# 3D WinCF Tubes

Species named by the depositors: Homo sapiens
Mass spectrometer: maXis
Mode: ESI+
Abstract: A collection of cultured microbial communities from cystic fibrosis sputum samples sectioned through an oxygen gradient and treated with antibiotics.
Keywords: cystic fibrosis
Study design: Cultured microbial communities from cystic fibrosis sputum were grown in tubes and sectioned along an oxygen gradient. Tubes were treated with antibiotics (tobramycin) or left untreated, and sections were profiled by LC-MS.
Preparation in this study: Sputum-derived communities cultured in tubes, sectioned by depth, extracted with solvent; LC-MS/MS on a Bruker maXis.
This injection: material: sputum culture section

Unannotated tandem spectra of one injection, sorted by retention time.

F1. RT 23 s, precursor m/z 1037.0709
98.094 45
99.091 42
114.892 44
115.084 44
116.071 999
117.075 105
133.109 44
185.071 57
190.020 44
291.045 42
569.828 47
682.806 43
922.009 850
923.011 144

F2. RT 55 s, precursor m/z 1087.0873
166.087 159
168.042 40
194.028 55
290.086 78
922.007 999
923.013 250
924.005 69
925.003 68
926.826 65

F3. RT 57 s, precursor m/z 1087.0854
120.080 107
166.086 144
167.094 56
168.037 59
190.020 75
226.021 67
290.087 69
291.058 72
307.059 59
848.750 63
922.008 999
923.018 179
924.003 124
943.972 51

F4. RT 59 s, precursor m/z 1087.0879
103.054 49
166.053 51
166.087 170
275.069 57
306.059 71
591.986 53
632.555 48
655.492 48
683.398 68
922.007 999
923.007 215
924.016 56
925.005 77
927.452 49

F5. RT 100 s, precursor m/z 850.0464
98.919 108
258.923 102
291.049 106
382.026 109
410.211 97
561.233 108
624.859 84
625.898 87
672.766 99
675.992 82
740.031 97
806.012 82
807.994 999
809.013 215

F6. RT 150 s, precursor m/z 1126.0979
124.100 105
132.079 124
144.078 117
188.072 980
189.077 144
195.096 105
205.098 999
205.134 122
206.097 113
768.158 113
915.826 146
922.003 258
922.998 157
1073.736 109

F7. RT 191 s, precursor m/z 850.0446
101.072 139
129.106 146
186.076 165
203.086 163
218.111 165
223.088 170
230.117 132
245.168 163
290.135 139
372.098 132
540.251 184
808.001 999
809.002 255
843.390 130

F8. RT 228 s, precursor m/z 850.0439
126.056 103
203.100 107
217.119 124
228.134 175
245.074 101
254.144 105
283.181 114
299.122 105
460.083 103
573.311 103
650.286 117
727.329 101
807.998 999
809.993 159

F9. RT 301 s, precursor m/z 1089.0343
135.002 167
135.024 122
151.017 132
167.045 144
168.037 999
169.043 119
191.079 119
204.141 124
367.797 105
457.269 107
598.897 122
651.051 126
753.938 122
882.937 109

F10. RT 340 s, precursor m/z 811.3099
134.999 75
171.179 89
184.084 87
217.090 79
409.163 131
411.988 73
425.138 999
426.140 221
427.137 201
444.979 130
475.084 77
649.363 79
662.237 75
673.942 111

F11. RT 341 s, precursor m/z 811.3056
184.073 188
318.138 134
324.022 134
355.103 145
409.155 173
424.755 139
425.136 999
426.134 345
427.132 168
427.262 145
428.141 175
552.882 148
647.323 141
677.073 157

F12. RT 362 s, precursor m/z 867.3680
135.001 107
223.894 73
356.167 82
387.207 86
437.187 122
443.893 89
444.178 79
453.169 999
454.166 297
455.167 104
490.238 77
661.061 86
756.828 73
783.183 88

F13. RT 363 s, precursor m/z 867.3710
135.024 78
226.151 79
249.002 69
423.899 70
437.199 116
449.241 81
453.169 999
454.169 356
455.163 83
605.540 97
640.332 75
677.067 83
702.961 74
735.974 79

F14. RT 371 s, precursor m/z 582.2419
147.136 108
310.922 104
311.251 97
341.136 100
395.900 102
404.798 118
406.976 124
408.192 139
414.190 106
437.191 999
437.854 112
438.195 346
439.196 149
439.257 102

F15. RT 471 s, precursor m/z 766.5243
146.987 96
164.005 106
184.075 999
185.079 249
186.078 149
203.174 97
330.282 131
341.303 234
467.372 240
468.374 147
589.494 111
627.535 147
709.574 94
762.586 100

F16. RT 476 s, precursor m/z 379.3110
118.108 100
122.071 114
124.998 182
133.097 101
164.089 100
171.114 120
182.084 334
184.069 213
195.095 194
212.107 110
218.134 115
264.275 199
273.780 100
379.312 999

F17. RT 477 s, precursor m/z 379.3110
81.073 75
84.945 74
104.043 57
104.110 53
109.931 49
182.086 181
183.097 69
184.072 85
195.091 100
264.271 48
321.209 53
340.801 55
377.227 61
379.310 999

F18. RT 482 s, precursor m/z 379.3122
89.960 119
111.060 137
125.034 128
169.076 124
182.086 380
183.091 248
184.076 230
237.132 144
264.270 142
281.221 119
336.200 126
359.340 112
376.305 124
379.311 999

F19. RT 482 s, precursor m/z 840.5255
95.086 266
146.982 287
184.076 999
204.089 217
208.002 199
420.720 162
577.517 257
578.520 224
580.538 236
581.551 220
655.560 169
782.566 453
782.627 178
840.516 240

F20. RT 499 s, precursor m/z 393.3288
147.078 103
149.025 179
180.107 107
182.113 99
184.073 221
190.173 130
199.850 122
262.250 133
264.277 147
341.220 120
351.199 95
374.914 175
378.339 93
393.324 999

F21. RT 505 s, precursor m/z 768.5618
113.065 104
120.967 159
146.981 214
164.008 319
184.074 999
268.272 112
341.301 213
439.356 107
585.476 107
626.509 133
627.528 368
628.252 107
628.533 202
709.517 144

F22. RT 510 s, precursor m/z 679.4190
82.073 123
138.055 143
184.074 447
239.231 129
257.246 125
268.265 123
308.106 125
314.274 123
323.194 226
537.487 222
639.508 127
677.411 216
677.637 131
679.415 999

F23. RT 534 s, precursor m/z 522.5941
118.070 80
140.074 113
184.074 72
251.126 92
268.305 105
299.348 100
340.335 123
365.691 86
384.208 107
389.667 137
392.682 111
462.200 84
518.042 70
522.596 999

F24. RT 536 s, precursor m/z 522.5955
127.024 127
140.071 254
141.144 96
148.003 163
149.023 100
184.074 129
194.077 102
250.182 117
257.304 115
270.318 111
302.220 94
368.216 100
520.510 100
522.596 999

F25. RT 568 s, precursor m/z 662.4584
98.102 378
177.113 730
264.264 615
287.317 403
298.163 403
369.271 493
369.358 551
370.363 403
400.263 448
467.366 999
507.405 512
586.167 448
590.545 384
660.646 666

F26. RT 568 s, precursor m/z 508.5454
149.108 49
158.152 60
184.072 55
230.253 52
256.263 64
271.067 55
284.295 83
286.310 66
288.150 48
301.212 49
326.347 53
506.390 56
506.538 48
508.546 999

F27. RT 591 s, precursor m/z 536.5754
184.074 48
194.078 44
206.974 48
281.174 44
282.282 133
283.288 45
284.296 114
285.298 89
340.361 65
361.201 46
408.473 43
495.297 155
496.293 54
536.577 999

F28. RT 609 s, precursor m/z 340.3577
85.100 113
88.009 155
88.074 155
93.069 129
162.058 159
172.112 97
190.042 104
211.121 136
252.136 131
281.197 145
296.312 171
297.155 131
299.314 102
340.360 999

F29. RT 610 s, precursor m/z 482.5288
133.086 132
177.113 128
189.163 130
228.236 132
242.291 137
254.284 226
256.284 163
306.277 148
309.322 152
317.295 137
337.233 132
391.777 130
480.547 999
482.529 423

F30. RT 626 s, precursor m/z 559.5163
124.093 107
176.067 102
184.074 103
192.064 122
219.104 110
235.174 103
302.738 95
359.303 105
412.161 100
520.411 120
556.576 107
556.730 90
557.572 100
559.515 999

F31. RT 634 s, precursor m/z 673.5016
45.930 130
119.085 130
133.107 122
143.111 116
206.105 134
258.223 132
261.173 126
285.274 118
295.160 128
494.560 126
507.276 128
671.475 120
671.518 141
673.501 999

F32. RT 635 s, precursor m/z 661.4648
95.082 85
124.087 112
155.107 91
204.070 118
212.038 81
216.104 83
282.292 78
405.228 164
406.229 98
468.384 129
489.356 329
591.506 124
611.725 99
661.465 999

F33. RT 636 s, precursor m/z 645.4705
125.081 114
131.085 105
160.138 110
229.144 122
257.132 114
262.254 118
264.264 183
267.264 127
333.205 166
335.222 164
405.269 114
487.399 108
489.389 112
645.470 999

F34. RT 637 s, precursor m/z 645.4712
96.051 90
152.118 93
165.114 93
245.040 90
292.299 127
333.199 235
333.331 108
335.223 129
340.295 93
372.249 95
495.547 98
529.474 96
548.548 112
645.472 999

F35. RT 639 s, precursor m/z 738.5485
87.044 38
90.975 36
120.969 34
164.008 101
184.075 163
199.097 34
328.154 39
342.116 33
525.429 33
674.674 34
693.165 35
698.531 33
736.504 56
738.550 999

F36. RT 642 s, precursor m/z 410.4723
50.034 98
158.199 97
214.255 102
215.234 88
242.288 90
264.260 105
282.317 123
289.170 88
292.152 87
312.149 93
344.134 92
346.161 85
350.119 111
410.472 999

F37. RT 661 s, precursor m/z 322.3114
97.055 156
107.059 68
110.060 104
110.079 49
157.069 65
185.190 75
206.985 60
213.107 56
222.178 51
265.097 63
278.185 47
279.188 71
282.165 66
322.310 999

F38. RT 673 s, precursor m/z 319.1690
107.066 104
109.080 114
118.087 135
132.054 104
177.108 104
199.117 147
212.120 139
213.113 164
237.112 197
239.105 102
251.120 124
253.147 106
264.131 104
319.167 999

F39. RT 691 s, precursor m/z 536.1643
149.044 95
167.055 151
239.091 107
254.281 126
281.050 282
282.281 144
299.063 999
301.060 122
359.023 148
415.039 216
416.044 136
503.111 225
504.109 253
519.133 128

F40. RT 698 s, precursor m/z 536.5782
82.945 154
176.064 286
254.290 195
262.264 168
264.268 204
265.284 197
281.051 180
281.294 175
282.279 836
285.301 185
299.064 216
533.337 161
534.577 185
536.579 999

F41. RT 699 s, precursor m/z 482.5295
79.913 100
85.102 141
162.058 99
228.231 126
254.286 218
255.285 123
255.312 102
256.268 145
258.279 120
350.265 110
421.264 99
464.518 111
480.518 999
482.526 537

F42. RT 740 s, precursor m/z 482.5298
162.053 226
252.875 128
254.286 212
258.277 137
280.128 151
285.161 133
287.179 135
339.130 147
339.192 158
402.206 126
464.523 226
480.193 128
480.541 182
482.529 999

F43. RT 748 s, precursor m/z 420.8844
90.979 777
149.025 749
162.045 736
171.137 777
192.014 805
192.083 777
228.230 749
281.117 847
284.305 749
292.104 847
379.469 819
417.761 958
419.249 805
419.294 999

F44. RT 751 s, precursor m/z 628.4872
226.957 106
252.271 74
264.266 80
265.194 117
269.295 70
285.013 66
329.152 69
467.411 73
473.555 65
560.140 78
560.500 999
561.506 393
562.504 88
563.514 77

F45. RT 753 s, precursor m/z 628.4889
162.050 61
176.072 57
227.001 57
240.984 66
314.091 60
341.367 62
355.293 60
422.946 59
512.617 71
560.503 999
561.507 520
562.443 56
562.510 185
582.605 54

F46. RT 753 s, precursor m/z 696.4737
199.167 97
225.147 103
292.968 105
298.963 113
370.355 112
397.309 97
445.163 97
559.727 108
560.504 999
560.576 100
561.508 704
562.505 171
578.521 98
694.625 490
